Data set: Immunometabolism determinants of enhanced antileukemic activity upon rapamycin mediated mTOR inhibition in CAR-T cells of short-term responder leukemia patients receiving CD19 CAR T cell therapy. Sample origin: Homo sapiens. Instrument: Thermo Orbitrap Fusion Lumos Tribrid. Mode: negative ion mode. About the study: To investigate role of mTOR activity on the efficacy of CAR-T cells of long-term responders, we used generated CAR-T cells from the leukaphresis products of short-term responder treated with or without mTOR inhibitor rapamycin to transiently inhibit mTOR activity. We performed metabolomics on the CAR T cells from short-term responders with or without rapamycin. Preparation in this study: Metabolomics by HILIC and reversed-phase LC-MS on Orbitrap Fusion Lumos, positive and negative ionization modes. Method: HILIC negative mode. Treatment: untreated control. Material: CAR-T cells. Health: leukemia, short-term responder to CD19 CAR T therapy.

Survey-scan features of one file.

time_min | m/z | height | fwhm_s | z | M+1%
0.85 | 313.1481 | 1.0e5 | 4 | - | -
0.85 | 288.9763 | 7.1e4 | 45 | - | -
0.87 | 410.1623 | 5.2e4 | 51 | - | -
0.87 | 425.1098 | 4.5e4 | 23 | - | -
0.88 | 112.9898 | 1.2e5 | 9 | - | -
0.89 | 285.8880 | 2.1e5 | 54 | 1 | 24
0.89 | 116.9334 | 1.2e5 | 12 | - | -
0.89 | 298.1296 | 3.4e5 | 3 | 1 | 22
0.89 | 216.8537 | 2.0e5 | 52 | - | -
0.89 | 258.8643 | 8.0e4 | 27 | - | -
0.89 | 377.2731 | 7.1e4 | 3 | - | -
0.89 | 288.0239 | 5.7e4 | 48 | - | -
0.89 | 307.1555 | 4.5e4 | 2 | - | -
0.90 | 349.2419 | 2.2e5 | 3 | - | -
0.90 | 162.9824 | 9.9e4 | 5 | - | -
0.90 | 223.0204 | 4.7e4 | 12 | - | -
0.90 | 217.1081 | 4.6e4 | 10 | - | -
0.91 | 321.2105 | 4.6e5 | 3 | 1 | 17
0.91 | 290.9687 | 4.1e5 | 57 | - | -
0.91 | 335.2256 | 7.2e4 | 3 | - | -
0.91 | 365.2361 | 6.1e4 | 2 | - | -
0.91 | 259.1186 | 6.0e4 | 13 | - | -
0.91 | 283.1917 | 6.0e4 | 37 | - | -
0.91 | 405.2682 | 5.0e4 | 42 | - | -
0.91 | 341.2699 | 4.4e4 | 46 | - | -
0.92 | 337.2055 | 5.4e5 | 3 | 1 | 17
0.92 | 307.1948 | 2.3e5 | 4 | - | -
0.92 | 351.2208 | 1.7e5 | 4 | - | -
0.92 | 112.9813 | 8.2e4 | 8 | - | -
0.92 | 271.1915 | 4.7e4 | 7 | - | -
0.93 | 323.1897 | 4.5e5 | 4 | 1 | 16
0.93 | 172.9914 | 2.2e5 | 4 | - | -
0.93 | 171.0775 | 1.6e5 | 69 | - | -
0.93 | 295.1747 | 8.8e4 | 2 | - | -
0.93 | 116.0100 | 6.5e4 | 57 | - | -
0.93 | 478.2001 | 5.3e4 | 2 | - | -
0.93 | 195.0663 | 4.7e4 | 2 | - | -
0.94 | 113.9943 | 2.2e5 | 12 | - | -
0.94 | 168.9894 | 9.5e4 | 3 | - | -
0.94 | 112.9820 | 7.7e4 | 5 | - | -
0.94 | 381.2467 | 7.0e4 | 5 | - | -
0.94 | 367.2310 | 6.9e4 | 9 | - | -
0.94 | 212.9792 | 6.8e4 | 2 | - | -
0.94 | 423.2790 | 5.6e4 | 2 | - | -
0.94 | 145.0870 | 5.0e4 | 57 | - | -
0.94 | 142.9441 | 4.8e4 | 46 | - | -
0.94 | 269.1394 | 4.7e4 | 35 | - | -
0.95 | 381.2314 | 2.4e5 | 3 | - | -
0.95 | 463.2890 | 1.3e5 | 2 | - | -
0.95 | 160.9115 | 1.0e5 | 59 | - | -
0.95 | 151.0401 | 6.8e4 | 59 | - | -
0.95 | 173.0819 | 6.0e4 | 59 | - | -
0.96 | 367.2159 | 1.7e5 | 4 | - | -
0.96 | 655.5513 | 7.9e4 | 3 | - | -
0.96 | 664.3098 | 7.6e4 | 4 | - | -
0.96 | 114.9207 | 6.1e4 | 13 | - | -
0.96 | 457.2515 | 5.9e4 | 3 | - | -
0.96 | 636.2778 | 5.5e4 | 2 | - | -
0.96 | 135.0506 | 4.7e4 | 36 | - | -
0.97 | 703.5522 | 1.7e5 | 3 | 1 | 42
0.97 | 425.2578 | 1.1e5 | 4 | - | -
0.97 | 183.0046 | 8.5e4 | 9 | - | -
0.97 | 653.5362 | 4.6e4 | 2 | - | -
0.98 | 76.9700 | 1.5e5 | 61 | - | -
0.98 | 785.0249 | 1.1e5 | 3 | - | -
0.98 | 699.5778 | 9.8e4 | 2 | - | -
0.98 | 215.0147 | 8.8e4 | 30 | - | -
0.98 | 487.2619 | 6.9e4 | 2 | - | -
0.98 | 243.1238 | 6.8e4 | 55 | - | -
0.98 | 288.0240 | 6.7e4 | 2 | - | -
0.98 | 207.1390 | 6.5e4 | 49 | - | -
0.98 | 669.2974 | 6.4e4 | 5 | - | -
0.98 | 213.1132 | 6.1e4 | 47 | - | -
0.98 | 202.9576 | 6.0e4 | 13 | - | -
0.98 | 475.9656 | 4.6e4 | 5 | - | -
0.99 | 74.9908 | 5.6e5 | 7 | - | -
0.99 | 409.3114 | 2.8e5 | 3 | 1 | 34
0.99 | 150.0091 | 1.8e5 | 6 | - | -
0.99 | 292.1918 | 1.2e5 | 49 | - | -
0.99 | 91.9572 | 1.1e5 | 6 | - | -
0.99 | 255.1602 | 9.7e4 | 5 | - | -
0.99 | 227.1288 | 6.9e4 | 14 | - | -
0.99 | 243.9680 | 4.9e4 | 5 | - | -
1.00 | 77.2589 | 4.0e5 | 4 | - | -
1.00 | 397.2264 | 3.8e5 | 4 | 1 | 21
1.00 | 341.9660 | 3.4e5 | 7 | 1 | 19
1.00 | 77.3690 | 3.1e5 | 3 | - | -
1.00 | 75.9622 | 2.3e5 | 7 | - | -
1.00 | 167.0201 | 1.9e5 | 8 | - | -
1.00 | 114.0197 | 1.4e5 | 71 | - | -
1.00 | 239.0234 | 1.3e5 | 3 | - | -
1.00 | 271.9630 | 1.2e5 | 26 | - | -
1.00 | 77.3704 | 1.0e5 | 3 | - | -
1.00 | 239.0453 | 9.0e4 | 3 | - | -
1.00 | 264.9402 | 9.0e4 | 50 | - | -
1.00 | 173.8278 | 6.7e4 | 3 | - | -
1.00 | 173.0455 | 6.1e4 | 55 | - | -
1.00 | 209.1547 | 5.9e4 | 36 | - | -
1.00 | 257.1759 | 5.6e4 | 46 | - | -
1.00 | 143.0351 | 5.4e4 | 44 | - | -
1.00 | 241.1810 | 5.1e4 | 59 | - | -
1.00 | 208.9842 | 4.9e4 | 59 | - | -
1.01 | 93.0095 | 5.5e5 | 19 | - | -
1.01 | 698.2866 | 5.5e5 | 5 | 1 | 35
1.01 | 447.1343 | 2.6e5 | 7 | - | -
1.01 | 227.9732 | 2.5e5 | 398 | - | -
1.01 | 445.1788 | 2.5e5 | 4 | - | -
1.01 | 681.2966 | 1.7e5 | 4 | 1 | 47
1.01 | 225.0620 | 1.7e5 | 7 | - | -
1.01 | 102.0197 | 1.5e5 | 11 | - | -
1.01 | 141.8948 | 1.3e5 | 34 | - | -
1.01 | 267.0905 | 1.3e5 | 48 | - | -
1.01 | 203.9731 | 1.2e5 | 74 | - | -
1.01 | 301.0232 | 1.1e5 | 6 | - | -
1.01 | 459.3271 | 1.0e5 | 2 | - | -
1.01 | 474.9644 | 1.0e5 | 25 | - | -
1.01 | 425.3066 | 8.5e4 | 2 | - | -
1.01 | 112.9909 | 8.2e4 | 14 | - | -
1.01 | 465.2879 | 7.4e4 | 4 | - | -
1.01 | 757.6206 | 5.8e4 | 4 | - | -
1.01 | 226.1449 | 5.8e4 | 45 | - | -
1.01 | 173.8324 | 4.9e4 | 3 | - | -
1.01 | 348.9744 | 4.8e4 | 4 | - | -
1.01 | 301.9736 | 4.8e4 | 5 | - | -
1.01 | 192.1155 | 4.6e4 | 5 | - | -
1.01 | 293.1952 | 4.5e4 | 4 | - | -
1.02 | 225.0077 | 5.2e5 | 5 | - | -
1.02 | 447.0641 | 4.1e5 | 4 | 1 | 47
1.02 | 637.1743 | 3.9e5 | 4 | 1 | 33
1.02 | 134.8947 | 3.3e5 | 3 | - | -
1.02 | 443.2476 | 1.9e5 | 4 | - | -
1.02 | 279.1269 | 1.2e5 | 3 | - | -
1.02 | 432.9537 | 9.2e4 | 61 | - | -
1.02 | 291.1603 | 9.1e4 | 5 | - | -
1.02 | 303.1600 | 7.8e4 | 2 | - | -
1.02 | 201.0769 | 7.1e4 | 47 | - | -
1.02 | 226.0071 | 6.8e4 | 2 | - | -
1.02 | 351.2327 | 5.9e4 | 2 | - | -
1.02 | 291.9699 | 5.9e4 | 59 | - | -
1.02 | 229.1083 | 5.2e4 | 58 | - | -
1.03 | 353.2158 | 4.9e5 | 4 | 1 | 22
1.03 | 441.2527 | 2.6e5 | 4 | - | -
1.03 | 311.9748 | 2.2e5 | 4 | - | -
1.03 | 194.9058 | 2.0e5 | 2 | - | -
1.03 | 180.9568 | 1.7e5 | 41 | - | -
1.03 | 265.0749 | 1.5e5 | 63 | - | -
1.03 | 92.0217 | 1.2e5 | 7 | - | -
1.03 | 357.0137 | 1.1e5 | 9 | - | -
1.03 | 100.9260 | 1.1e5 | 7 | - | -
1.03 | 136.8917 | 9.9e4 | 2 | - | -
1.03 | 92.9650 | 9.8e4 | 5 | - | -
1.03 | 241.1082 | 9.5e4 | 64 | - | -
1.03 | 421.2034 | 8.9e4 | 2 | - | -
1.03 | 248.0801 | 7.9e4 | 59 | - | -
1.03 | 450.2897 | 7.6e4 | 2 | - | -
1.04 | 655.4223 | 5.8e5 | 4 | 1 | 48
1.04 | 417.2110 | 5.5e5 | 3 | 1 | 30
1.04 | 407.1874 | 2.6e5 | 4 | - | -
1.04 | 447.3845 | 2.6e5 | 3 | - | -
1.04 | 689.6205 | 2.2e5 | 4 | - | -
1.04 | 81.2960 | 1.9e5 | 3 | - | -
1.04 | 373.1671 | 1.8e5 | 2 | - | -
1.04 | 724.3394 | 1.5e5 | 4 | - | -
1.04 | 79.9574 | 1.5e5 | 3 | - | -
1.04 | 255.1755 | 1.4e5 | 3 | - | -
1.04 | 81.2975 | 1.3e5 | 3 | - | -
1.04 | 433.0664 | 1.2e5 | 4 | - | -
1.05 | 646.6149 | 5.2e5 | 4 | 1 | 37
1.05 | 671.4172 | 4.9e5 | 4 | 1 | 36
1.05 | 369.0509 | 4.9e5 | 3 | - | -
1.05 | 708.6497 | 4.7e5 | 4 | 1 | 41
1.05 | 687.4119 | 4.2e5 | 4 | 1 | 44
1.05 | 283.1010 | 3.9e5 | 2 | - | -
1.05 | 361.1576 | 3.7e5 | 4 | - | -
1.05 | 416.0223 | 3.4e5 | 3 | - | -
1.05 | 197.0275 | 2.8e5 | 4 | - | -
1.05 | 680.6204 | 2.7e5 | 3 | - | -
1.05 | 393.1718 | 2.6e5 | 4 | - | -
1.05 | 653.1692 | 2.3e5 | 3 | - | -
1.05 | 77.7921 | 2.3e5 | 4 | - | -
1.05 | 249.1496 | 2.2e5 | 4 | - | -
1.05 | 704.6202 | 2.2e5 | 3 | - | -
1.05 | 343.1703 | 2.1e5 | 2 | - | -
1.05 | 648.6287 | 1.7e5 | 4 | - | -
1.05 | 315.0579 | 1.6e5 | 5 | - | -
1.05 | 77.7935 | 1.4e5 | 3 | - | -
1.05 | 711.3079 | 1.3e5 | 4 | - | -
1.05 | 403.1954 | 1.2e5 | 2 | - | -
1.05 | 273.1345 | 7.7e4 | 11 | - | -
1.06 | 337.1844 | 5.4e5 | 3 | 1 | 23
1.06 | 572.4816 | 2.9e5 | 2 | - | -
1.06 | 211.1340 | 2.9e5 | 3 | - | -
1.06 | 487.4009 | 2.5e5 | 2 | - | -
1.06 | 624.5580 | 1.9e5 | 6 | - | -
1.06 | 337.2860 | 1.8e5 | 2 | - | -
1.06 | 678.6054 | 1.5e5 | 3 | - | -
1.06 | 232.9791 | 1.2e5 | 5 | - | -
1.06 | 282.0981 | 1.1e5 | 3 | - | -
1.06 | 620.5998 | 1.1e5 | 3 | - | -
1.06 | 379.1562 | 9.0e4 | 2 | - | -
